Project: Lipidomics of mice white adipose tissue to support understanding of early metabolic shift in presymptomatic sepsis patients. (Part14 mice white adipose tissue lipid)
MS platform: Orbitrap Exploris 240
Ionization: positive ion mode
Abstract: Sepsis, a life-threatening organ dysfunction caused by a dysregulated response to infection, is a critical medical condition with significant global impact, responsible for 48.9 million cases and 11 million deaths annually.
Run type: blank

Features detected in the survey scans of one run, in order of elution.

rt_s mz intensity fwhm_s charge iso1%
1114 914.678 7.7e4 7 - -
1114 553.408 5.0e4 3 - -
1115 391.285 9.2e4 7 - -
1115 848.627 7.8e4 39 - -
1115 636.981 7.6e4 97 - -
1115 743.545 7.5e4 5 - -
1115 797.585 6.6e4 8 - -
1115 631.895 6.2e4 6 - -
1115 934.028 5.4e4 5 - -
1115 865.529 5.1e4 16 - -
1116 869.647 1.1e5 24 - -
1116 965.714 8.8e4 53 - -
1116 789.077 7.3e4 5 - -
1116 210.110 1.1e5 217 - -
1116 1100.812 6.5e4 15 1 78
1116 446.121 5.4e4 16 - -
1116 953.582 5.1e4 11 - -
1117 719.536 6.7e4 4 - -
1117 840.626 6.7e4 11 - -
1117 521.829 6.5e4 47 - -
1117 895.334 6.2e4 11 - -
1117 604.790 5.7e4 20 - -
1117 257.197 5.5e4 12 - -
1118 806.596 7.7e4 9 - -
1118 758.055 6.5e4 16 - -
1118 972.722 6.1e4 7 - -
1118 772.067 5.1e4 7 - -
1118 762.561 8.8e4 31 - -
1118 654.332 8.7e4 97 - -
1118 934.679 6.6e4 6 - -
1118 291.253 5.3e4 7 - -
1119 665.499 1.1e5 15 - -
1119 772.567 1.0e5 7 - -
1119 757.648 6.6e4 110 - -
1119 764.896 5.9e4 7 - -
1119 814.596 5.7e4 9 - -
1119 920.557 5.3e4 5 - -
1120 847.619 8.8e4 18 - -
1120 607.960 6.8e4 28 - -
1120 779.580 5.9e4 11 - -
1120 710.520 5.3e4 5 - -
1120 485.388 5.1e4 13 - -
1120 745.549 1.2e5 11 - -
1120 759.901 1.0e5 20 - -
1120 584.358 5.9e4 43 - -
1120 794.082 5.8e4 10 2 106
1120 541.451 5.4e4 31 - -
1121 663.166 6.5e4 33 - -
1121 356.909 5.8e4 40 - -
1121 752.886 4.7e4 12 - -
1122 543.842 8.4e4 30 - -
1122 642.479 8.3e4 189 - -
1122 623.804 7.7e4 34 - -
1122 1020.767 6.8e4 15 - -
1122 796.086 6.3e4 13 - -
1122 673.414 6.2e4 20 - -
1122 251.185 6.0e4 24 - -
1122 780.572 5.9e4 13 - -
1122 792.573 5.9e4 9 - -
1122 956.707 5.7e4 7 - -
1122 601.374 4.8e4 6 - -
1122 703.509 9.0e4 8 - -
1122 801.588 8.8e4 4 - -
1122 775.566 7.9e4 39 - -
1122 682.515 7.0e4 5 - -
1122 1091.743 5.7e4 21 - -
1123 516.374 5.4e4 35 - -
1124 933.693 6.7e4 24 - -
1124 557.348 6.7e4 35 - -
1124 477.302 6.6e4 20 - -
1124 953.042 5.0e4 10 3 108
1124 964.584 4.8e4 10 - -
1124 777.578 9.7e4 5 - -
1124 855.971 8.4e4 12 - -
1124 595.372 5.8e4 5 - -
1124 769.898 5.7e4 7 - -
1124 827.606 5.3e4 5 - -
1125 631.394 6.0e4 6 - -
1125 585.443 5.3e4 11 - -
1126 745.458 6.7e4 4 - -
1126 818.277 6.4e4 9 - -
1126 837.621 5.8e4 5 - -
1126 549.918 5.4e4 22 - -
1126 466.374 5.2e4 23 - -
1126 754.553 4.7e4 5 - -
1126 343.132 4.7e4 5 - -
1127 749.548 9.8e4 18 - -
1127 672.491 6.9e4 20 - -
1127 743.547 6.7e4 12 - -
1127 797.584 5.1e4 9 - -
1127 673.414 4.9e4 5 - -
1127 498.901 4.8e4 6 - -
1128 1007.725 1.1e5 154 1 56
1128 690.269 5.9e4 3 - -
1128 508.457 5.6e4 23 - -
1128 796.743 5.5e4 3 - -
1128 770.566 5.0e4 5 - -
1128 1080.792 4.8e4 6 - -
1128 474.380 8.3e4 101 - -
1128 841.616 7.5e4 8 - -
